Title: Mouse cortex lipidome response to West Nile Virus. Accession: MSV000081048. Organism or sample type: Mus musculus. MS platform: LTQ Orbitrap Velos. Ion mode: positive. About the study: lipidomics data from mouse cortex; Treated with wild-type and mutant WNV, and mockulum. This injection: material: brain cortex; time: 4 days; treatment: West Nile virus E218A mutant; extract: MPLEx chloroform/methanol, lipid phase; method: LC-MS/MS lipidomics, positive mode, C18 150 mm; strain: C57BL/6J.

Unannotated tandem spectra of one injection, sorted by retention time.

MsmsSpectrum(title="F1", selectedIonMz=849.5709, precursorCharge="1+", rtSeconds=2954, data=[(100.1118, 1357), (184.0728, 9999), (185.0764, 1043)])

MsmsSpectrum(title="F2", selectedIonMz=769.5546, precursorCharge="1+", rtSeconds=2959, data=[(184.0452, 9999), (185.0603, 2053), (269.0952, 1070), (417.4209, 1565), (482.1841, 705), (484.4425, 633), (504.3245, 747), (552.5905, 646), (581.5581, 804), (629.7921, 961), (703.3103, 1012), (733.7996, 1131), (752.5457, 684)])

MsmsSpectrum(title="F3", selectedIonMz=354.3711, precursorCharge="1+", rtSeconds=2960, data=[(164.1965, 1985), (308.1721, 411), (341.9384, 1601), (354.3718, 9999)])

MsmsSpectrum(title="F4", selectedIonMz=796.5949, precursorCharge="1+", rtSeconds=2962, data=[(311.1670, 536), (314.2564, 1080), (340.3283, 1011), (341.3771, 525), (577.6613, 3015), (578.6411, 5161), (579.6152, 9999), (580.5352, 1647), (616.7919, 965), (625.6674, 4160), (634.6774, 1235), (659.4490, 1262), (684.6010, 862), (698.7655, 1302), (778.5630, 2500)])

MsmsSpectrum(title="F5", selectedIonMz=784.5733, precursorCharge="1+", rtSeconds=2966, data=[(173.1915, 488), (184.0168, 9999), (184.9888, 3969), (186.1675, 449), (289.3169, 714), (302.2071, 862), (359.3305, 1065), (363.3040, 986), (435.2355, 712), (503.3796, 460), (548.4634, 984), (573.4130, 1400), (595.8011, 589), (599.3370, 887), (643.5530, 5063), (647.5434, 4135), (664.7592, 748), (686.6466, 2824), (728.6466, 698), (766.6201, 2480), (784.5729, 7138)])

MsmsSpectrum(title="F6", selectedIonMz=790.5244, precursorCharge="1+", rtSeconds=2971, data=[(184.1737, 864), (341.3751, 754), (342.2556, 414), (352.3571, 624), (370.2936, 710), (449.9747, 1929), (506.4156, 1579), (523.4154, 561), (524.3464, 2912), (605.5750, 769), (610.7131, 2055), (628.8118, 483), (648.6482, 418), (649.5759, 9999), (650.6526, 1717), (653.6300, 5673), (667.7241, 458), (692.6482, 4760), (772.6389, 1398)])

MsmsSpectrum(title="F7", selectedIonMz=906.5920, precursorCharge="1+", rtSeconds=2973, data=[(183.9476, 9999), (522.1440, 543), (550.2611, 590), (578.4487, 614), (596.4236, 1157), (651.6167, 482), (652.5189, 585), (819.5701, 480), (848.7142, 1334), (888.9087, 621)])

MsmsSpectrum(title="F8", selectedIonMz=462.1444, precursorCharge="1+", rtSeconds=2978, data=[(95.0854, 461), (149.0444, 2793), (150.0428, 779), (167.0548, 445), (197.0196, 569), (223.0625, 458), (225.0432, 436), (341.0180, 1813), (342.0173, 7148), (359.0277, 3381), (360.0276, 9999), (430.0896, 2702)])

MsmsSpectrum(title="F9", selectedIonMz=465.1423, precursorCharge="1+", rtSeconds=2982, data=[(110.1515, 496), (111.1171, 598), (149.0449, 2159), (150.0430, 657), (151.0406, 1409), (167.0536, 764), (231.1762, 488), (255.1156, 693), (313.1756, 554), (324.9794, 611), (342.0175, 1244), (343.0143, 3730), (344.0155, 6537), (360.0269, 2210), (361.0259, 5190), (362.0250, 9999), (405.3777, 684), (432.0863, 4377), (447.4260, 824), (447.5468, 533)])

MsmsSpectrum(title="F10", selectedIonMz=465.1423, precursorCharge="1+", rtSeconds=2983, data=[(137.0073, 747), (183.9601, 443), (216.0945, 767), (225.0852, 627), (229.2010, 454), (268.0978, 575), (269.1591, 515), (293.1572, 943), (311.1556, 1108), (348.4260, 453), (375.4432, 823), (393.4492, 1830), (401.3684, 547), (422.2262, 734), (430.2212, 598), (447.4703, 9999), (448.2028, 7211)])

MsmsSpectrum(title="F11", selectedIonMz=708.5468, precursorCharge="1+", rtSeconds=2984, data=[(184.0731, 9999), (185.0767, 2479), (186.0774, 1048)])

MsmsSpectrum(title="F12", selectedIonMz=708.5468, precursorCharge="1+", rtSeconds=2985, data=[(184.0033, 9999), (185.0001, 3405), (185.9834, 1393)])

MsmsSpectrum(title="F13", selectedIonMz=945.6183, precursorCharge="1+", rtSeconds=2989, data=[(237.1918, 992), (255.2305, 672), (266.0979, 537), (323.1746, 777), (334.3140, 542), (345.2927, 608), (346.1404, 933), (376.3497, 919), (586.3878, 523), (617.7180, 974), (622.4799, 556), (678.4940, 424), (760.5668, 9999), (761.7605, 579), (778.7417, 400), (804.6610, 402), (822.4543, 637), (858.4764, 2900), (901.5828, 649), (909.9078, 433), (926.8292, 1344), (927.6382, 446)])

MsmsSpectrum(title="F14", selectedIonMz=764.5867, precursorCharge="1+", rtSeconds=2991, data=[(184.0728, 9999), (266.2831, 1088), (370.2728, 524), (579.5239, 1373), (623.4974, 810), (666.4548, 754)])

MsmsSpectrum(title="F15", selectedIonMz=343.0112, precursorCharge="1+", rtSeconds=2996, data=[(285.0572, 933), (286.1840, 1086), (326.9612, 9999)])

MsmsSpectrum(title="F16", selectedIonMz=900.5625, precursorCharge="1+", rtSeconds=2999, data=[(264.1811, 3291), (560.1311, 4589), (571.4067, 1959), (572.4427, 2045), (599.7257, 3967), (639.4691, 2460), (640.5773, 3134), (651.4696, 2309), (715.4972, 9999), (733.6409, 4835), (788.4764, 4767), (802.8275, 8755), (813.5352, 9187), (828.6489, 4251), (882.7480, 1907)])

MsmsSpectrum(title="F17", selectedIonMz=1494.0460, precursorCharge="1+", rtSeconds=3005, data=[(459.8194, 1515), (545.6346, 1875), (553.0862, 753), (656.3375, 1310), (670.5042, 976), (674.3401, 1267), (679.9531, 2658), (706.5968, 9999), (708.7675, 3408), (788.8044, 5078), (791.7719, 3152), (798.6570, 2822), (802.6157, 1955), (815.3113, 1276), (859.8774, 1722), (1046.6304, 1304), (1156.8754, 1008), (1223.9551, 1924), (1261.0623, 2148), (1291.9725, 835), (1305.7423, 2092), (1360.9720, 944), (1395.1677, 1144), (1425.9246, 1838), (1459.3964, 823), (1461.8667, 712), (1475.5597, 2715), (1476.1715, 4387)])

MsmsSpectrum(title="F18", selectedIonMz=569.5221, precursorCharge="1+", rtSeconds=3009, data=[(169.1703, 1143), (195.1095, 1166), (229.1013, 1714), (381.0546, 7187), (385.0197, 1250), (394.4530, 1201), (402.4423, 2585), (407.1064, 2350), (449.5471, 1710), (460.2246, 1212), (471.2652, 1518), (503.1845, 1624), (525.5446, 3662), (551.7097, 9999), (552.6975, 1612)])

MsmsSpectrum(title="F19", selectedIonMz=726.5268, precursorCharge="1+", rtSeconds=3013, data=[(213.0390, 1388), (387.1163, 6427), (396.4464, 4587), (399.4584, 1334), (413.1467, 2543), (443.2720, 2973), (461.1049, 965), (464.2343, 1412), (468.4901, 2013), (471.4576, 2313), (542.9581, 1669), (603.3669, 494), (617.0179, 1610), (628.5042, 3213), (639.4108, 1177), (666.4519, 1016), (667.3488, 5004), (670.6228, 1502), (681.4567, 9999), (683.4445, 4463)])

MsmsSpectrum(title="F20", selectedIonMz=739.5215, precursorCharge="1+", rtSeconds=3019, data=[(285.1663, 2150), (336.3044, 2211), (341.2552, 3892), (342.3796, 5484), (369.1918, 1985), (370.3391, 1800), (371.2252, 3634), (385.3030, 2232), (398.4032, 4118), (399.2450, 3368), (428.2776, 1521), (438.3423, 1923), (455.4870, 4552), (472.2499, 3195), (546.7625, 1678), (559.5533, 2146), (561.7771, 2452), (598.0270, 1420), (641.5074, 1909), (651.6171, 2063), (652.6099, 3695), (694.9917, 2737), (695.7292, 1745), (710.5725, 2968), (711.6394, 9999), (712.5897, 1663), (721.1057, 2971), (722.7347, 4893)])

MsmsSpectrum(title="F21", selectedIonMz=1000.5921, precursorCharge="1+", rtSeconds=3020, data=[(348.1985, 704), (349.2542, 643), (350.1036, 580), (377.1635, 638), (418.0822, 431), (422.2637, 619), (616.4392, 630), (624.5514, 427), (651.4377, 1743), (653.6434, 576), (742.7181, 406), (761.4545, 481), (806.6915, 9999), (807.5664, 984), (941.7086, 449), (942.7590, 989), (968.9127, 461), (982.6633, 2171)])

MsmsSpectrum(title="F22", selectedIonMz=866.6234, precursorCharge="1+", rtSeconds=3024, data=[(341.2808, 400), (652.7527, 800), (681.6143, 2031), (725.6208, 491), (807.6974, 1222), (808.6725, 9999), (848.6813, 1384)])

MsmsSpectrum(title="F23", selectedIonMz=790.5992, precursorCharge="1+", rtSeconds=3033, data=[(92.9517, 515), (95.0855, 1223), (110.1516, 492), (136.1493, 568), (146.8265, 508), (184.0728, 9999), (285.0231, 524), (321.1808, 606), (329.9886, 448), (330.0093, 445), (341.3069, 1907), (493.3889, 621), (520.9985, 622), (524.4244, 674), (562.7888, 765), (605.5381, 1846), (649.5161, 1910), (651.5333, 1056), (692.5570, 3203)])

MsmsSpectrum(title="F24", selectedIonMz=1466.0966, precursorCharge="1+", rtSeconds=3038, data=[(732.6687, 8036), (733.6320, 9999), (734.6050, 2956), (746.6349, 1168), (747.6321, 1450), (748.6528, 494), (915.6577, 432), (916.6792, 671)])

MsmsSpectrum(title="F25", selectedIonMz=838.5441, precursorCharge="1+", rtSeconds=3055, data=[(651.5781, 882), (652.5710, 1618), (653.5677, 9999), (697.4916, 1476), (740.5881, 417)])

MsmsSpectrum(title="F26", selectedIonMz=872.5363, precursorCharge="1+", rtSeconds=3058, data=[(221.9006, 9887), (588.3616, 436), (651.5580, 1847), (673.5677, 9530), (674.4912, 479), (688.4596, 406), (771.5969, 9999), (772.5461, 638)])

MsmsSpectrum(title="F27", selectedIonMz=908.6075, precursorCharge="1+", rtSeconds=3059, data=[(184.0723, 2593), (283.0177, 498), (395.1329, 1622), (396.1361, 1678), (413.1429, 520), (735.4244, 1025), (736.4345, 9999), (847.6842, 443)])

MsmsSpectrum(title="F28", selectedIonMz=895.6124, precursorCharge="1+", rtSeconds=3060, data=[(267.9552, 1660), (282.9874, 556), (301.2990, 670), (418.3804, 1218), (524.3125, 915), (550.6866, 653), (611.2421, 409), (615.2850, 873), (635.5054, 907), (636.9255, 1163), (653.9008, 972), (708.0065, 3439), (710.7709, 1726), (721.6367, 1381), (739.7467, 1255), (756.3694, 1326), (791.5208, 897), (794.8115, 576), (797.6426, 3928), (800.3766, 1113), (808.6138, 466), (809.5775, 1475), (835.5796, 411), (839.5210, 2669), (865.3075, 4005), (878.2338, 3252), (895.6210, 9999)])

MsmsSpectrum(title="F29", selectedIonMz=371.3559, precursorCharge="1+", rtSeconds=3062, data=[(119.1379, 3481), (147.1803, 3274), (150.1426, 5314), (162.1616, 2136), (163.1597, 2725), (165.1802, 2346), (195.2051, 2076), (204.1915, 2935), (205.1735, 2804), (207.0391, 1676), (216.1595, 3977), (218.1737, 2569), (220.1302, 2627), (221.2648, 2771), (234.2675, 3274), (244.2585, 5896), (258.3193, 5992), (259.3117, 5651), (260.2297, 2650), (261.2033, 9999), (263.2623, 1984), (273.2697, 1759), (287.2307, 3272), (288.2770, 5449), (289.2784, 5830), (303.3677, 2210), (315.3706, 2427), (329.2633, 5062)])

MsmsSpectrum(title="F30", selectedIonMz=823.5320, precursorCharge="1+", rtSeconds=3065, data=[(195.0024, 9999), (196.0058, 1471), (197.0065, 1113), (342.3074, 470), (629.5396, 824), (651.5219, 2077)])

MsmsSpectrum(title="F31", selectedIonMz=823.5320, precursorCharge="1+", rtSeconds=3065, data=[(629.5737, 654), (649.5231, 1060), (650.5347, 1608), (651.5622, 9999)])

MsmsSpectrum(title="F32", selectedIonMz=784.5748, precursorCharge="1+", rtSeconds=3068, data=[(184.0106, 9999), (185.0458, 3484), (186.0568, 834), (643.5885, 666), (697.2603, 423)])

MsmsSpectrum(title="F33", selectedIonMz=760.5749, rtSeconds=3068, data=[(183.9720, 9999), (185.0257, 1118), (419.1900, 770), (475.8845, 469), (522.4268, 621), (577.6376, 509), (588.3859, 552), (621.8790, 610), (662.3400, 498), (742.6542, 425)])

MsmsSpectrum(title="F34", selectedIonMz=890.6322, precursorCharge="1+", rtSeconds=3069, data=[(707.4823, 9999), (789.5371, 617), (830.9094, 1533), (831.5106, 4191), (854.2611, 606), (858.6396, 497), (872.6786, 792)])

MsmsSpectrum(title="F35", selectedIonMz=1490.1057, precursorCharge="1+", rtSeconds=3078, data=[(732.5840, 8671), (746.6741, 1324), (758.5884, 9999), (772.5798, 1334), (915.6696, 536), (941.7810, 583), (1431.1342, 615)])

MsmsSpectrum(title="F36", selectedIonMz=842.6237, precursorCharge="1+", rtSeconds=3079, data=[(240.0122, 2949), (361.3828, 2849), (377.2800, 1662), (452.4199, 1250), (479.2048, 2628), (499.5471, 1303), (543.6464, 1296), (548.2842, 5187), (567.5471, 2262), (577.5710, 9999), (623.3144, 4594), (636.3631, 962), (657.5121, 3047), (678.6555, 5780), (701.7737, 2535), (702.3864, 1032), (712.5466, 1201), (744.8385, 4031), (782.7999, 7857), (783.4036, 2288), (822.9586, 1500), (824.4830, 3244), (825.5780, 1304)])

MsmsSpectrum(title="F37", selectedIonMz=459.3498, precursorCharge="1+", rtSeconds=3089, data=[(204.0383, 721), (376.4049, 3161), (403.3540, 643), (442.4598, 9999)])

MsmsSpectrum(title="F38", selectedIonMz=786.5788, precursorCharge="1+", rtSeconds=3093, data=[(184.0730, 9999), (185.0766, 4047), (186.0773, 4087), (187.0808, 906)])

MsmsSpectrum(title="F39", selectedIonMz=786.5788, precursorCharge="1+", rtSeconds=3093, data=[(183.9748, 9999), (185.0774, 5624), (185.9358, 5151), (187.0169, 1293), (645.6929, 487), (649.6316, 648)])

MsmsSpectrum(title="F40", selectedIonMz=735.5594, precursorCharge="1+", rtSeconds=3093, data=[(124.9995, 586), (184.0728, 9999), (185.0765, 3134), (186.0772, 2303)])

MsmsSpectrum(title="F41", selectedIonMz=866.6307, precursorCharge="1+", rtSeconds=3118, data=[(184.1204, 1400), (242.0162, 434), (341.2207, 632), (485.3539, 920), (526.2266, 659), (556.6458, 831), (639.7305, 855), (682.4856, 878), (683.5063, 8070), (725.7672, 493), (807.5758, 9999), (834.7708, 733), (848.6079, 1283), (866.6392, 3208)])

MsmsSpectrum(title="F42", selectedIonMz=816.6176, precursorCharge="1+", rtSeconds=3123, data=[(184.1891, 3144), (218.0873, 412), (528.3248, 1053), (631.6555, 7089), (675.6620, 9999), (688.4893, 1455), (757.6136, 2946), (758.7142, 4699), (773.5525, 648), (798.7102, 3352), (799.5574, 531)])

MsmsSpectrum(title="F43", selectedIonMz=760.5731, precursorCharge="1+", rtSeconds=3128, data=[(184.0701, 9999), (185.0541, 2837), (186.0170, 1582), (700.4459, 667)])

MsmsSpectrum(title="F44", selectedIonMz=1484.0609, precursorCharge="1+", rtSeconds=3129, data=[(467.8604, 406), (676.4569, 538), (720.6914, 9999), (722.5286, 955), (723.6235, 1108), (759.5875, 511), (760.6609, 1888), (762.6375, 672), (763.6265, 478), (765.1455, 911), (776.6650, 676), (808.5646, 543), (810.0251, 1413), (903.6268, 602), (904.5872, 891)])

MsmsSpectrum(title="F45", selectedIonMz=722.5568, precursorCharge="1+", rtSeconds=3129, data=[(184.0353, 9999), (185.0145, 1456), (186.0696, 1705), (312.2238, 667), (598.4942, 2142), (624.6298, 767)])

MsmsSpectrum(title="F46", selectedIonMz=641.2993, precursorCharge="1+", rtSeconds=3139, data=[(267.2252, 5556), (339.9784, 2267), (624.2136, 9999)])

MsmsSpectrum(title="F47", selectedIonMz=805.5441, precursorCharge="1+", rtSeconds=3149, data=[(313.1957, 991), (387.3535, 1016), (621.6731, 725), (622.5988, 2158), (643.3742, 682), (652.2946, 554), (693.3947, 1341), (734.6080, 714), (745.5499, 940), (746.5040, 9595), (749.3949, 9999), (750.5209, 706), (788.7919, 1603)])

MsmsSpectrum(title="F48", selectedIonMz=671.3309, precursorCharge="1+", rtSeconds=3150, data=[(173.1244, 645), (223.2662, 1374), (241.2452, 460), (343.2740, 581), (345.4099, 818), (348.3680, 490), (369.2825, 491), (373.2931, 940), (385.3607, 1006), (481.0019, 1300), (512.7117, 1907), (524.5064, 725), (534.5450, 494), (542.6284, 561), (564.0617, 1499), (573.4579, 874), (606.6982, 1038), (607.3879, 1271), (608.5850, 9999), (615.2725, 1831), (625.7424, 2318), (626.5643, 2447), (627.4641, 811), (643.3900, 668), (650.3197, 3928), (652.5480, 2358), (653.6490, 6232), (654.6480, 3106)])

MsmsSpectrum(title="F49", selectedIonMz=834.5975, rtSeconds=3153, data=[(184.0555, 5971), (494.5195, 273), (552.3452, 649), (635.5797, 1120), (649.5834, 898), (736.6500, 350), (747.7173, 276), (816.7986, 420), (834.5876, 9999)])

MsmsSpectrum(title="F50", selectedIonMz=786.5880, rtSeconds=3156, data=[(183.9600, 9999), (184.9837, 2406), (186.0795, 803), (521.5919, 499), (645.6593, 1843), (663.7877, 536), (743.5370, 2433)])

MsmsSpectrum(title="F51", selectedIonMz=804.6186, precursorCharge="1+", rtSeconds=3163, data=[(146.9815, 5673), (162.0449, 466), (174.8133, 674), (184.0729, 6161), (196.8758, 475), (228.1512, 537), (246.8748, 538), (313.2771, 927), (515.0384, 556), (578.0086, 533), (586.6004, 568), (599.5004, 1191), (621.4838, 9999), (649.4806, 649), (654.3295, 498), (745.4759, 1359), (804.6289, 7148)])
